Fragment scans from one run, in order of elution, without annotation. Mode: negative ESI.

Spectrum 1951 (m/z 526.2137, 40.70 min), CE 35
peak(511.7860, 41.3)
peak(508.0092, 63.1)
peak(490.9053, 24.1)
peak(482.7985, 37.0)
peak(481.9969, 100.0)
peak(480.0909, 44.0)
peak(479.0666, 16.5)
peak(464.1125, 20.6)
peak(458.7366, 19.2)
peak(457.7355, 48.4)
peak(450.3740, 26.1)
peak(435.9976, 30.3)

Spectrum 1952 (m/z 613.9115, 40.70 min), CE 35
peak(598.9177, 100.0)
peak(595.1486, 39.7)
peak(567.7961, 62.0)
peak(567.0639, 64.0)
peak(550.0571, 52.7)
peak(546.0552, 42.4)
peak(529.8476, 55.7)
peak(525.4872, 32.4)
peak(513.3605, 65.4)

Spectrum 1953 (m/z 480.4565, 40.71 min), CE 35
peak(471.3899, 48.2)
peak(463.3592, 51.4)
peak(462.4164, 29.9)
peak(461.8145, 72.4)
peak(445.1222, 24.8)
peak(435.9774, 57.8)
peak(434.9598, 40.5)
peak(433.2710, 17.1)
peak(417.8979, 100.0)
peak(412.0776, 46.0)
peak(402.4082, 65.2)
peak(384.0948, 34.3)
peak(377.2697, 28.0)
peak(280.9138, 60.6)
peak(280.1136, 15.5)

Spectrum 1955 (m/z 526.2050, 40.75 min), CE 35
peak(512.7940, 18.5)
peak(509.1142, 40.6)
peak(508.0232, 98.4)
peak(489.9836, 20.9)
peak(479.9612, 48.6)
peak(465.2221, 16.2)
peak(463.8987, 20.8)
peak(444.3101, 14.1)
peak(442.1328, 42.9)
peak(440.4894, 100.0)
peak(438.8453, 23.3)
peak(437.7606, 52.2)
peak(434.7531, 10.4)
peak(428.0630, 17.6)
peak(407.8495, 29.1)
peak(392.0609, 11.5)
peak(378.2854, 19.7)
peak(306.0593, 44.3)

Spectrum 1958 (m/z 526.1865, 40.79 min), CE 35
peak(517.8412, 62.2)
peak(516.6594, 34.0)
peak(507.7114, 100.0)
peak(503.2817, 27.9)
peak(487.9516, 17.9)
peak(465.4362, 80.1)
peak(443.1308, 33.9)
peak(437.1439, 28.5)
peak(355.2000, 46.0)

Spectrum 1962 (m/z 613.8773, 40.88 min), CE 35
peak(599.5093, 100.0)
peak(595.7829, 34.5)
peak(590.2425, 15.2)
peak(586.7988, 12.2)
peak(583.2388, 32.5)
peak(570.1733, 8.9)
peak(568.7979, 10.8)
peak(567.8532, 86.3)
peak(565.4078, 6.6)
peak(539.1312, 12.3)
peak(471.4498, 12.3)
peak(430.0236, 10.8)

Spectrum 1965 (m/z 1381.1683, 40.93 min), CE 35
peak(1230.5151, 100.0)

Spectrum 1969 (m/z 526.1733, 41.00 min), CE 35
peak(516.8168, 85.5)
peak(510.8814, 32.2)
peak(508.0181, 75.3)
peak(502.9435, 91.7)
peak(495.9684, 56.9)
peak(489.1404, 18.3)
peak(485.7992, 74.8)
peak(482.7598, 35.3)
peak(481.8124, 21.7)
peak(480.9118, 27.2)
peak(480.2771, 86.5)
peak(457.9802, 83.2)
peak(445.9161, 98.5)
peak(440.1141, 18.4)
peak(436.2827, 100.0)
peak(368.2677, 23.4)

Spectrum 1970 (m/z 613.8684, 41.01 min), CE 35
peak(605.0380, 20.1)
peak(598.1888, 27.7)
peak(596.1894, 25.1)
peak(595.4499, 100.0)
peak(584.2967, 20.1)
peak(570.5781, 13.0)
peak(569.3072, 13.8)
peak(567.9622, 27.9)
peak(567.2660, 99.0)
peak(545.8530, 27.7)
peak(541.4195, 58.6)
peak(527.8206, 25.5)
peak(524.9324, 42.7)
peak(495.8668, 15.1)
peak(481.9689, 35.2)
peak(462.2127, 69.0)
peak(441.0832, 30.1)

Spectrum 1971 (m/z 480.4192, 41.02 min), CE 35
peak(471.8536, 8.9)
peak(470.9922, 66.8)
peak(462.8015, 10.9)
peak(462.1457, 100.0)
peak(460.7403, 17.8)
peak(457.2814, 13.0)
peak(452.0803, 23.7)
peak(451.0171, 20.0)
peak(443.4377, 7.6)
peak(436.9367, 65.0)
peak(434.9772, 7.0)
peak(434.2489, 36.2)
peak(417.4398, 11.1)
peak(407.0617, 10.1)
peak(377.6649, 27.4)
peak(363.1424, 15.4)
peak(349.9637, 23.9)
peak(310.1959, 29.5)

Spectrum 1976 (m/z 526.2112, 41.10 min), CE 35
peak(510.2097, 43.0)
peak(508.7979, 90.5)
peak(507.7945, 70.5)
peak(482.4201, 24.3)
peak(479.9425, 100.0)
peak(436.1228, 17.8)

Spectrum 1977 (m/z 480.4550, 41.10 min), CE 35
peak(464.9163, 14.2)
peak(462.9902, 25.6)
peak(462.3058, 29.1)
peak(461.5117, 17.7)
peak(452.2136, 11.4)
peak(443.9901, 12.1)
peak(436.9469, 17.2)
peak(436.3103, 18.2)
peak(435.1703, 38.1)
peak(433.8570, 100.0)
peak(419.2893, 10.0)
peak(416.1647, 8.5)
peak(408.4191, 12.2)
peak(405.7472, 9.2)
peak(400.1138, 7.8)
peak(395.8539, 12.2)
peak(382.0141, 13.6)
peak(378.7457, 29.9)

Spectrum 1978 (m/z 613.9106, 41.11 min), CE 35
peak(595.5807, 45.5)
peak(590.3696, 59.8)
peak(583.4460, 21.1)
peak(582.3589, 89.5)
peak(581.2000, 30.0)
peak(570.1483, 38.9)
peak(569.3080, 31.6)
peak(568.5482, 29.8)
peak(567.7665, 54.9)
peak(551.3212, 72.1)
peak(545.9594, 100.0)
peak(527.9398, 35.2)
peak(484.1366, 59.9)

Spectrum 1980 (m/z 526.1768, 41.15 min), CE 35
peak(517.4880, 35.8)
peak(508.7036, 28.9)
peak(507.8500, 25.9)
peak(489.8177, 67.1)
peak(482.0658, 16.8)
peak(479.9017, 100.0)
peak(464.7109, 56.2)
peak(462.4031, 33.4)
peak(458.8036, 21.6)
peak(457.8454, 18.4)
peak(454.4674, 15.5)
peak(449.7219, 23.3)
peak(430.0313, 18.3)
peak(424.0703, 21.3)
peak(409.0024, 10.8)
peak(265.7691, 22.8)

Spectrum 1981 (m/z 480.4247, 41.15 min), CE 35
peak(472.4464, 13.8)
peak(470.9942, 10.9)
peak(462.5060, 100.0)
peak(461.7533, 82.2)
peak(460.1560, 14.5)
peak(451.2633, 40.8)
peak(447.7735, 69.9)
peak(435.7811, 46.0)
peak(434.8000, 13.7)
peak(434.0434, 33.2)
peak(412.9699, 35.1)
peak(411.8651, 50.3)
peak(401.0876, 14.7)
peak(395.9560, 10.9)
peak(316.0665, 30.9)
peak(281.1226, 16.6)
peak(275.1436, 11.7)
peak(264.1507, 12.1)

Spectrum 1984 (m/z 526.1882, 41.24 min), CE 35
peak(510.0551, 18.4)
peak(507.8038, 100.0)
peak(490.0795, 21.5)
peak(481.9401, 22.2)
peak(479.9647, 5.9)
peak(463.9617, 7.6)
peak(457.8530, 7.1)
peak(451.9200, 8.1)
peak(437.6530, 13.8)

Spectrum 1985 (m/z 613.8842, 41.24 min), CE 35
peak(595.9329, 32.2)
peak(595.0751, 15.4)
peak(591.2359, 100.0)
peak(570.1888, 64.9)
peak(567.8732, 49.6)
peak(546.8242, 6.6)
peak(541.8134, 33.7)
peak(463.9790, 13.4)
peak(415.3470, 7.4)

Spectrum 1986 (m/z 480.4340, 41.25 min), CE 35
peak(470.9853, 44.9)
peak(465.1395, 29.8)
peak(462.8659, 33.7)
peak(461.8228, 86.2)
peak(459.9449, 29.9)
peak(457.8466, 28.5)
peak(443.9064, 19.4)
peak(437.4006, 35.0)
peak(435.9206, 100.0)
peak(433.9245, 38.6)
peak(421.3844, 23.2)
peak(412.1341, 48.2)
peak(399.4164, 74.8)
peak(394.2413, 16.8)
peak(364.1026, 29.8)
peak(331.1959, 29.7)
peak(318.3268, 50.4)
peak(256.2394, 49.3)

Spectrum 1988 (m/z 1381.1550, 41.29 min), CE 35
peak(1364.5338, 51.1)
peak(1350.2235, 28.7)
peak(1334.2472, 100.0)
peak(1328.3682, 41.3)

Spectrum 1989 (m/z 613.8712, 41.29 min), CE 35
peak(605.1130, 87.9)
peak(596.9477, 15.1)
peak(595.6967, 18.8)
peak(584.6267, 51.5)
peak(581.2928, 100.0)
peak(579.0456, 91.5)
peak(578.0953, 18.8)
peak(577.0060, 31.9)
peak(569.2632, 22.6)
peak(567.8920, 91.7)
peak(554.2748, 30.1)
peak(545.8001, 37.4)
peak(529.5908, 41.4)

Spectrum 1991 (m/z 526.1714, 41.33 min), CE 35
peak(516.7015, 100.0)
peak(503.2484, 27.4)
peak(482.1450, 8.5)
peak(479.7759, 69.0)
peak(451.8043, 9.3)
peak(430.0329, 11.9)
peak(333.8201, 10.2)

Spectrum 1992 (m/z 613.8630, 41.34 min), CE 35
peak(605.3239, 22.2)
peak(597.9588, 12.2)
peak(595.7515, 31.4)
peak(570.3953, 19.4)
peak(569.3914, 46.6)
peak(567.9052, 100.0)
peak(545.9048, 50.7)
peak(530.0109, 19.3)
peak(525.1395, 12.2)
peak(480.2148, 34.3)
peak(478.4406, 5.1)
peak(384.9502, 15.8)
peak(264.9683, 11.1)

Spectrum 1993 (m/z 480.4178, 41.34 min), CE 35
peak(471.2999, 22.4)
peak(436.9145, 52.4)
peak(435.3384, 6.7)
peak(433.8552, 100.0)
peak(422.9389, 21.1)
peak(421.9782, 28.1)
peak(418.3958, 14.7)
peak(407.1682, 52.5)
peak(397.9597, 21.0)
peak(392.8893, 32.9)
peak(332.1542, 15.9)
peak(310.2884, 27.6)
peak(281.1582, 6.7)
peak(175.0826, 15.9)
peak(168.8369, 22.5)

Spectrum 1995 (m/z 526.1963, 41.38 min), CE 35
peak(508.4526, 98.1)
peak(507.7287, 100.0)
peak(498.7928, 47.8)
peak(481.8934, 19.6)
peak(458.9842, 80.0)
peak(458.0479, 72.6)
peak(444.1087, 52.9)
peak(428.1323, 19.3)

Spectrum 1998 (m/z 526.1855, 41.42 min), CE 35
peak(517.6667, 31.8)
peak(516.7191, 18.5)
peak(509.1758, 12.9)
peak(508.5109, 21.3)
peak(507.6163, 42.8)
peak(504.2337, 20.4)
peak(496.3081, 100.0)
peak(493.8629, 14.3)
peak(482.5666, 50.5)
peak(479.9933, 69.7)
peak(478.8857, 22.7)
peak(454.7374, 17.5)
peak(406.1607, 15.7)
peak(389.2853, 16.2)
peak(379.9412, 25.7)

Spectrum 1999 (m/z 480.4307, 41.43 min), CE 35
peak(465.9946, 10.8)
peak(464.9618, 39.5)
peak(461.9326, 100.0)
peak(457.0898, 36.3)
peak(451.9290, 33.1)
peak(437.0501, 41.0)
peak(436.1006, 46.2)
peak(435.0260, 37.8)
peak(433.9661, 85.7)
peak(419.1441, 14.3)
peak(412.8932, 13.1)
peak(411.9844, 16.2)
peak(406.7052, 19.0)
peak(389.0141, 20.5)
peak(331.8651, 18.4)
peak(311.3034, 39.5)
peak(281.0889, 14.0)

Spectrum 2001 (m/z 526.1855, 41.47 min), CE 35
peak(517.8609, 49.5)
peak(511.9845, 42.1)
peak(507.6890, 49.9)
peak(497.6970, 76.5)
peak(490.5247, 71.5)
peak(481.9569, 100.0)
peak(479.9883, 40.6)
peak(459.1105, 36.2)
peak(437.0938, 31.9)
peak(430.0148, 41.6)
peak(417.3467, 59.2)
peak(415.0892, 40.6)
peak(378.3379, 81.2)
peak(345.3268, 53.8)
peak(310.7203, 58.0)

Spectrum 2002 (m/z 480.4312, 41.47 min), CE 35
peak(472.8239, 11.0)
peak(471.8753, 35.1)
peak(462.4852, 100.0)
peak(461.3389, 45.8)
peak(445.2833, 6.3)
peak(436.3452, 37.4)
peak(435.5282, 50.3)
peak(434.0410, 71.6)
peak(419.2701, 7.9)
peak(412.8035, 30.6)
peak(407.9943, 29.0)
peak(396.8006, 19.5)
peak(351.0497, 13.3)
peak(321.9474, 6.4)
peak(319.9465, 53.6)
peak(293.3155, 12.8)
peak(168.9510, 8.7)

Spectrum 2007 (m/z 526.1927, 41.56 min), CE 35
peak(518.0894, 19.7)
peak(515.6985, 47.9)
peak(511.3039, 44.4)
peak(508.7181, 29.5)
peak(507.6699, 100.0)
peak(486.1574, 43.2)
peak(482.8327, 18.8)
peak(479.8629, 73.5)
peak(458.8337, 17.5)
peak(435.9109, 43.1)
peak(346.9352, 7.6)

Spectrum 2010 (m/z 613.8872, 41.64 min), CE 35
peak(605.3774, 16.4)
peak(595.9442, 25.6)
peak(581.9604, 100.0)
peak(567.6625, 46.3)
peak(551.4617, 64.5)
peak(541.4855, 23.8)
peak(523.2097, 23.1)
peak(505.6603, 22.7)
peak(479.8565, 29.1)
peak(467.9728, 32.6)
peak(392.4736, 18.6)
peak(356.1830, 9.5)
peak(219.0886, 11.7)

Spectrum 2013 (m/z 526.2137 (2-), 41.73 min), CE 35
peak(517.4376, 100.0)
peak(507.9351, 82.8)
peak(505.9975, 24.2)
peak(499.3639, 59.0)
peak(493.8502, 41.6)
peak(481.9886, 83.1)
peak(481.1204, 58.9)
peak(480.1137, 18.0)
peak(478.6718, 27.7)
peak(476.8026, 79.9)
peak(464.1700, 42.1)
peak(457.7104, 23.9)
peak(434.1815, 21.9)
peak(428.9571, 31.5)
peak(416.1611, 59.7)
peak(348.8231, 92.3)
peak(257.0129, 49.5)
peak(177.1537, 18.0)

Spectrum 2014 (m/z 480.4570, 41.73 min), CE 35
peak(471.3083, 28.6)
peak(462.0657, 40.4)
peak(459.9966, 21.0)
peak(452.1765, 28.0)
peak(446.0225, 16.4)
peak(436.9895, 100.0)
peak(435.9149, 32.7)
peak(434.8018, 28.3)
peak(433.8672, 22.1)
peak(423.1391, 14.0)
peak(421.2009, 36.1)
peak(418.7274, 16.9)
peak(414.0854, 37.2)
peak(412.8288, 17.5)
peak(404.0024, 14.1)
peak(388.9309, 22.4)
peak(382.1904, 28.2)
peak(333.0846, 28.1)

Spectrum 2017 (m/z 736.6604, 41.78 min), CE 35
peak(718.9705, 22.1)
peak(717.1469, 30.1)
peak(713.4334, 91.3)
peak(692.4332, 20.6)
peak(690.8682, 100.0)
peak(669.3897, 24.4)
peak(668.7645, 64.2)
peak(636.1519, 14.9)
peak(615.7460, 87.7)
peak(291.9381, 28.3)
peak(243.9949, 54.2)

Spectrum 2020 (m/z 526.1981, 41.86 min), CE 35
peak(508.5528, 16.6)
peak(507.6689, 100.0)
peak(506.1157, 22.2)
peak(489.8510, 20.3)
peak(482.8793, 11.5)
peak(481.6898, 16.4)
peak(479.8549, 32.3)
peak(465.8536, 6.8)
peak(458.5029, 12.9)
peak(452.9814, 10.4)
peak(355.4081, 13.5)
peak(314.1506, 7.5)

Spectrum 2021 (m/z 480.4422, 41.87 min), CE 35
peak(470.5247, 12.6)
peak(461.9883, 100.0)
peak(453.7434, 22.9)
peak(451.7621, 11.3)
peak(449.3101, 19.6)
peak(436.7879, 34.5)
peak(435.8816, 16.2)
peak(435.0982, 41.2)
peak(433.8424, 58.1)
peak(429.0813, 17.0)
peak(421.0117, 15.0)
peak(418.9903, 30.4)
peak(417.9480, 80.6)
peak(411.9197, 14.8)
peak(393.2980, 19.9)
peak(383.1083, 16.5)
peak(380.2096, 43.4)
peak(196.1685, 21.2)

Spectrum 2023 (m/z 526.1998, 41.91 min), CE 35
peak(517.3544, 17.5)
peak(508.9761, 25.3)
peak(507.7890, 100.0)
peak(494.8909, 21.3)
peak(483.2344, 34.6)
peak(482.2260, 24.6)
peak(480.1539, 60.6)
peak(479.0358, 16.3)
peak(466.9936, 30.6)
peak(433.0377, 7.9)
peak(409.2443, 20.3)
peak(365.9205, 23.3)

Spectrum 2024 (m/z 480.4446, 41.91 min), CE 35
peak(463.1702, 23.0)
peak(461.7647, 13.3)
peak(454.9207, 10.0)
peak(453.4054, 14.0)
peak(450.7478, 17.3)
peak(437.1200, 53.1)
peak(436.0789, 62.9)
peak(435.3363, 29.6)
peak(434.0151, 100.0)
peak(431.4551, 11.6)
peak(411.8630, 11.7)
peak(383.8623, 22.2)
peak(364.3831, 17.3)
peak(360.0298, 27.3)
peak(350.1739, 18.3)
peak(312.2435, 11.6)
peak(256.9677, 20.6)
peak(236.1299, 10.0)

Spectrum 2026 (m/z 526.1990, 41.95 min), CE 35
peak(518.8250, 5.3)
peak(508.0021, 100.0)
peak(503.9941, 14.4)
peak(499.2045, 17.5)
peak(496.9434, 15.5)
peak(482.6734, 80.7)
peak(479.7614, 36.9)
peak(467.0649, 14.4)
peak(458.4301, 14.6)
peak(455.9728, 21.7)
peak(454.4752, 48.8)
peak(451.9774, 29.0)
peak(430.1366, 15.4)
peak(310.1638, 16.6)
peak(307.9175, 18.8)
peak(296.1759, 13.7)

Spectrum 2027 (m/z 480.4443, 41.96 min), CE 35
peak(470.9232, 22.1)
peak(462.9212, 31.6)
peak(461.9823, 45.1)
peak(460.1360, 10.2)
peak(458.9545, 10.2)
peak(452.1877, 15.0)
peak(436.9485, 20.4)
peak(434.2292, 100.0)
peak(401.1782, 9.4)
peak(391.9231, 21.5)
peak(329.2337, 16.6)
peak(320.3460, 15.7)

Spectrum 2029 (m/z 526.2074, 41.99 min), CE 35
peak(509.1230, 26.7)
peak(507.8555, 100.0)
peak(506.4506, 20.6)
peak(484.0677, 59.7)
peak(483.0982, 70.7)
peak(482.1053, 89.8)
peak(479.9669, 20.4)
peak(457.7811, 11.2)
peak(440.4891, 39.6)
peak(437.9520, 48.6)
peak(378.2714, 20.7)
peak(336.0727, 17.4)

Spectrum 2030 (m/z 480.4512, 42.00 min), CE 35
peak(471.2213, 17.3)
peak(469.9549, 14.3)
peak(462.9947, 25.4)
peak(461.9540, 30.8)
peak(460.0807, 8.3)
peak(457.9377, 12.1)
peak(444.0390, 39.3)
peak(437.4007, 8.5)
peak(436.4667, 9.7)
peak(435.4001, 100.0)
peak(434.1074, 29.8)
peak(417.3776, 10.1)
peak(408.3775, 6.8)
peak(405.7170, 41.1)
peak(395.9018, 10.7)
peak(391.0824, 49.2)
peak(368.3702, 11.0)
peak(363.9672, 19.2)

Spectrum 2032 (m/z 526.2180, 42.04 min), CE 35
peak(517.3566, 20.9)
peak(516.7465, 14.4)
peak(509.0960, 51.3)
peak(507.5575, 24.3)
peak(503.8092, 26.6)
peak(502.8235, 48.4)
peak(482.9588, 100.0)
peak(481.9774, 14.0)
peak(480.7584, 34.7)
peak(479.9405, 87.6)
peak(466.8224, 19.0)
peak(462.3892, 58.3)
peak(391.3420, 12.9)
peak(362.3612, 29.1)
peak(307.9412, 10.6)
peak(295.0611, 19.3)
peak(261.1830, 18.8)

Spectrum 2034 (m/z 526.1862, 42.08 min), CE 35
peak(509.4047, 42.1)
peak(508.7775, 56.4)
peak(507.5936, 97.7)
peak(506.0519, 74.2)
peak(490.2761, 28.4)
peak(481.9262, 100.0)
peak(452.9763, 52.9)
peak(441.1970, 51.1)
peak(353.1443, 77.9)

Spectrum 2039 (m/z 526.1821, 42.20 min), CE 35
peak(507.8605, 17.1)
peak(485.4793, 15.6)
peak(481.8649, 100.0)
peak(480.0276, 17.1)
peak(458.0480, 32.2)
peak(439.8155, 20.2)
peak(410.1191, 43.1)
peak(381.8795, 13.0)
peak(334.0468, 11.4)
peak(322.2690, 51.0)
peak(152.0522, 26.6)

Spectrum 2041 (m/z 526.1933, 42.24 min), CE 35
peak(517.3735, 10.8)
peak(509.0469, 13.6)
peak(508.0065, 100.0)
peak(480.5578, 37.2)
peak(479.9103, 65.7)
peak(457.9854, 20.5)
peak(438.3180, 10.8)
peak(405.9773, 9.9)

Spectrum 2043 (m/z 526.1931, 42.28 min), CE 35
peak(510.1299, 13.8)
peak(509.0440, 22.1)
peak(508.0690, 100.0)
peak(506.2375, 45.0)
peak(502.2066, 26.1)
peak(494.5511, 27.6)
peak(481.8907, 24.6)
peak(479.9168, 26.6)
peak(462.2350, 35.4)
peak(394.0895, 15.2)
peak(378.1570, 11.5)
peak(365.3135, 23.5)

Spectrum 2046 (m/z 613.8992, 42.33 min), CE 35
peak(605.4349, 67.7)
peak(599.9072, 86.7)
peak(595.8819, 63.8)
peak(595.1682, 47.6)
peak(570.0927, 29.2)
peak(567.6447, 63.9)
peak(566.1777, 100.0)
peak(549.7448, 19.0)

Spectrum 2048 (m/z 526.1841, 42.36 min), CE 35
peak(516.9690, 22.9)
peak(508.5403, 19.8)
peak(507.6855, 12.9)
peak(506.5023, 6.6)
peak(505.8179, 8.7)
peak(491.0019, 4.9)
peak(487.8419, 10.3)
peak(482.4677, 100.0)
peak(479.9398, 39.9)
peak(457.9581, 15.8)
peak(452.4373, 24.3)
peak(438.1927, 17.3)
peak(398.9540, 14.3)
peak(352.4268, 8.8)

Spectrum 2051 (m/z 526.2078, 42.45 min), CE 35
peak(511.7165, 30.5)
peak(508.3450, 6.4)
peak(507.7383, 100.0)
peak(506.0184, 11.1)
peak(503.1653, 21.9)
peak(499.5334, 13.7)
peak(482.3623, 34.1)
peak(480.1023, 46.6)
peak(479.4750, 15.5)
peak(458.8481, 23.5)
peak(452.2515, 15.3)
peak(414.9409, 29.5)
peak(401.0336, 6.6)
peak(205.2122, 5.5)

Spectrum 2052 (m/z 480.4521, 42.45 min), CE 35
peak(465.0771, 45.5)
peak(462.2727, 83.7)
peak(460.0757, 84.3)
peak(435.3825, 29.4)
peak(434.0550, 100.0)
peak(423.0310, 55.1)
peak(420.9075, 49.5)
peak(418.3604, 69.6)
peak(411.9388, 18.5)
peak(400.7765, 87.6)
peak(388.3259, 43.7)
peak(331.1943, 25.7)
peak(329.4027, 22.1)
peak(319.0647, 20.3)
peak(317.0268, 14.9)
peak(314.2471, 35.2)
peak(309.2642, 49.6)
peak(256.2007, 23.8)

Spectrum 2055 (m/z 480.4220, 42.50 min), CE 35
peak(478.1352, 34.9)
peak(463.4942, 15.7)
peak(462.7767, 100.0)
peak(461.6593, 35.4)
peak(444.9217, 11.8)
peak(435.7766, 43.1)
peak(434.0903, 28.3)
peak(417.4972, 48.5)
peak(411.8645, 32.8)
peak(396.3206, 50.1)
peak(394.3340, 32.6)
peak(385.3119, 15.3)
peak(352.0763, 25.0)
peak(296.1906, 20.1)
peak(285.3179, 16.4)
peak(283.1675, 10.6)

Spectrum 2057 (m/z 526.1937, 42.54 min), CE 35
peak(507.8061, 93.7)
peak(506.2999, 50.4)
peak(494.0409, 43.5)
peak(490.0601, 36.6)
peak(482.3120, 68.3)
peak(480.9566, 43.5)
peak(478.9549, 25.2)
peak(458.0507, 32.2)
peak(454.7725, 86.5)
peak(453.7986, 45.7)
peak(451.9234, 30.7)
peak(443.1771, 27.5)
peak(402.4656, 47.9)
peak(388.2313, 39.6)
peak(377.8960, 44.2)
peak(323.2126, 100.0)
peak(303.9663, 36.5)
peak(255.1871, 27.8)

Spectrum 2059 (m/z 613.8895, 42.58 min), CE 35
peak(596.8874, 79.7)
peak(595.7961, 87.0)
peak(593.2994, 40.0)
peak(584.5735, 100.0)
peak(577.1771, 65.4)
peak(569.4178, 83.4)
peak(568.3334, 94.8)
peak(558.9406, 69.2)
peak(535.1587, 94.2)
peak(534.0635, 55.8)
peak(526.1152, 69.3)
peak(507.9695, 62.6)
peak(507.1151, 40.2)
peak(483.3511, 87.8)
peak(221.1705, 47.4)

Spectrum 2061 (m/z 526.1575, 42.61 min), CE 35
peak(508.0224, 87.0)
peak(503.4149, 100.0)
peak(497.2285, 22.2)
peak(481.6880, 36.7)
peak(480.9373, 73.5)
peak(479.6954, 39.0)
peak(458.0339, 47.5)
peak(435.8696, 32.3)
peak(430.3851, 74.6)
peak(383.9764, 60.0)

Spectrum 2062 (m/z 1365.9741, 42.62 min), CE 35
peak(1347.4050, 37.9)
peak(1310.9456, 4.9)
peak(1205.9132, 100.0)
peak(1105.5399, 25.6)

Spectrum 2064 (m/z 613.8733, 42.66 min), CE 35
peak(604.4933, 83.3)
peak(591.4843, 29.3)
peak(578.4741, 100.0)
peak(569.3091, 89.7)
peak(568.0869, 60.5)
peak(552.8386, 18.6)
peak(524.9897, 37.0)
peak(523.9103, 45.6)
peak(514.2256, 61.0)
peak(505.3027, 15.5)
peak(424.0096, 18.6)
peak(411.1810, 18.8)
peak(277.7458, 34.3)

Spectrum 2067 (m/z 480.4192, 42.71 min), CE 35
peak(471.4239, 33.6)
peak(466.2193, 27.7)
peak(465.5404, 28.9)
peak(462.1579, 31.2)
peak(437.1315, 100.0)
peak(435.8732, 27.7)
peak(433.7597, 91.9)
peak(423.0061, 18.5)
peak(422.2939, 20.8)
peak(421.2395, 19.9)
peak(419.8003, 72.9)
peak(417.4029, 30.0)
peak(407.8856, 32.3)
peak(392.9772, 28.8)
peak(390.7536, 18.5)
peak(289.0355, 19.7)
peak(284.1452, 27.2)
peak(222.0473, 25.3)

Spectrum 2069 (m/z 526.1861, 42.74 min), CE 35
peak(509.2282, 62.0)
peak(507.7520, 86.1)
peak(506.9616, 29.6)
peak(490.9933, 31.4)
peak(482.7139, 9.2)
peak(480.4131, 62.5)
peak(479.5244, 100.0)
peak(470.9606, 18.3)
peak(463.4998, 53.6)
peak(458.0380, 21.7)
peak(455.8943, 9.2)
peak(408.0390, 12.6)
peak(395.8717, 12.6)

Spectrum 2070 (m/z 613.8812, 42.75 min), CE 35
peak(605.2863, 35.8)
peak(598.8305, 100.0)
peak(595.5317, 36.2)
peak(587.5093, 29.8)
peak(582.4792, 54.4)
peak(570.4717, 22.7)
peak(569.8501, 14.4)
peak(568.9407, 24.0)
peak(567.6945, 12.0)
peak(564.2269, 20.8)
peak(558.0478, 20.3)
peak(552.6202, 64.4)
peak(551.6065, 39.3)
peak(541.4567, 27.5)
peak(526.2801, 33.5)
peak(505.1031, 13.3)
peak(250.8573, 55.9)

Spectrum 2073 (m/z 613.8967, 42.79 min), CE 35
peak(611.3889, 88.5)
peak(595.9075, 50.0)
peak(586.6988, 100.0)
peak(567.6983, 33.5)
peak(551.3149, 62.4)
peak(526.3705, 79.8)
peak(396.1364, 83.9)
peak(369.3971, 47.3)
peak(319.3097, 68.5)

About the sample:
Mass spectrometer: LTQ-FT (Thermo Fisher Scientific)
Sample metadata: blank or medium control
Study: LC-MS analysis of parsley
